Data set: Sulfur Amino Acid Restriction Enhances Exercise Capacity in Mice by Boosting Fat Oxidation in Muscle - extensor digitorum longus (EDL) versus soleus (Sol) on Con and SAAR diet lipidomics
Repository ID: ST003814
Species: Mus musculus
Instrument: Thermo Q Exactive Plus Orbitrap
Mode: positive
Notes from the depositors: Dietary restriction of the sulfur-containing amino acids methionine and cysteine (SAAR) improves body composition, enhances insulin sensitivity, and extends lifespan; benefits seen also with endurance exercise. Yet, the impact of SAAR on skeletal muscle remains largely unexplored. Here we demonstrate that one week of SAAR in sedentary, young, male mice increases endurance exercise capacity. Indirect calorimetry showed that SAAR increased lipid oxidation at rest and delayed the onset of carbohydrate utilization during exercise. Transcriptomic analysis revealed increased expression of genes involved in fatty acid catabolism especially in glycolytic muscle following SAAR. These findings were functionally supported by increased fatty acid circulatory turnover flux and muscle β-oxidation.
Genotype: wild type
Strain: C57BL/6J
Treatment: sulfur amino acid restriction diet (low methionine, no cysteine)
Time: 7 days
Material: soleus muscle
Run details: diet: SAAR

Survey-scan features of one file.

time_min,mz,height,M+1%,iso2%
17.78,930.775,4.2e7,62,-
17.80,781.458,3.9e7,40,6
17.80,744.592,1.5e7,52,13
17.80,888.764,7.3e6,-,-
17.80,727.565,3.3e6,47,15
17.83,708.613,1.2e8,48,12
17.83,864.764,1.2e7,57,-
17.83,778.691,9.9e6,53,13
17.83,792.707,3.9e6,59,15
17.83,790.690,3.5e6,54,-
17.87,880.759,1.6e7,60,18
17.90,914.780,6.1e6,61,-
17.94,734.628,3.7e7,48,13
17.94,890.780,9.8e6,57,-
17.94,696.613,7.2e6,41,10
17.97,906.775,4.3e7,60,19
17.97,860.733,4.0e6,59,-
18.01,544.508,4.1e6,37,7
18.04,836.733,4.0e6,60,-
18.06,932.790,4.0e7,62,22
18.06,760.644,6.5e6,51,14
18.06,722.628,4.7e6,48,10
18.08,685.620,2.6e7,-,-
18.08,886.748,6.3e6,62,-
18.08,840.764,3.5e6,60,16
18.11,684.613,3.5e7,-,-
18.11,754.691,3.5e6,53,18
18.15,863.752,4.1e6,-,-
18.15,917.799,3.8e6,-,-
18.17,866.779,1.3e7,60,17
18.17,792.706,4.5e6,52,-
18.17,766.691,4.1e6,50,-
18.20,710.628,1.0e8,49,13
18.20,780.706,1.1e7,52,13
18.20,912.764,7.8e6,55,-
18.20,794.722,4.5e6,58,15
18.22,909.793,3.6e6,30,9
18.24,892.795,9.2e6,58,-
18.24,699.546,6.4e6,47,-
18.27,647.459,5.9e8,45,11
18.27,786.656,4.0e6,54,14
18.29,736.644,5.7e7,51,13
18.29,806.722,4.6e6,52,16
18.34,809.489,2.4e7,42,7
18.34,862.748,7.1e6,-,-
18.36,918.811,4.0e6,66,-
18.38,935.809,3.8e6,34,10
18.41,762.660,2.9e7,52,14
18.45,888.764,1.1e7,57,-
18.48,338.341,7.9e6,23,-
18.50,788.676,3.1e7,55,15
18.50,828.649,6.3e6,55,18
18.50,750.660,3.5e6,52,14
18.52,712.644,1.2e7,47,12
18.52,914.779,7.9e6,64,-
18.57,894.811,4.3e6,65,19
18.59,738.660,3.8e7,51,13
18.62,812.655,5.5e8,60,18
18.62,795.628,7.7e7,63,19
18.62,882.732,4.3e7,67,22
18.62,817.607,1.5e7,58,17
18.62,868.716,1.3e7,66,19
18.62,896.747,1.2e7,67,21
18.62,840.684,9.6e6,56,19
18.62,894.732,8.6e6,66,-
18.62,877.680,5.6e6,57,17
18.66,802.692,3.3e6,60,-
18.71,764.675,9.3e7,54,15
18.71,814.686,1.5e7,62,17
18.73,834.753,5.2e6,62,18
18.73,846.753,3.9e6,61,-
18.76,727.578,6.1e6,52,12
18.78,864.706,7.4e6,63,-
18.80,790.691,1.7e8,55,16
18.80,840.706,2.4e7,57,-
18.80,837.520,1.7e7,44,8
18.80,860.769,7.7e6,60,17
18.80,834.599,4.9e6,59,-
18.80,806.568,4.3e6,50,-
18.80,828.706,4.1e6,58,-
18.83,916.795,6.4e6,60,-
18.87,872.768,5.9e6,60,-
18.87,800.723,5.3e6,-,-
18.87,774.707,4.7e6,55,14
18.87,854.721,4.5e6,61,-
18.89,778.691,9.6e6,55,14
18.89,898.784,6.2e6,60,-
18.89,890.722,5.3e6,59,-
18.89,655.493,4.0e6,52,11
18.89,821.660,3.3e6,63,18
18.89,773.731,3.3e6,-,-
18.92,816.707,2.5e8,57,17
18.92,866.721,3.4e7,63,-
18.92,886.784,1.1e7,61,-
18.94,740.675,2.2e7,54,13
18.96,804.706,1.7e7,56,14
18.99,893.740,2.5e7,-,-
19.01,766.691,1.5e8,54,14
19.01,836.769,1.2e7,53,17
19.01,845.730,8.7e6,14,2
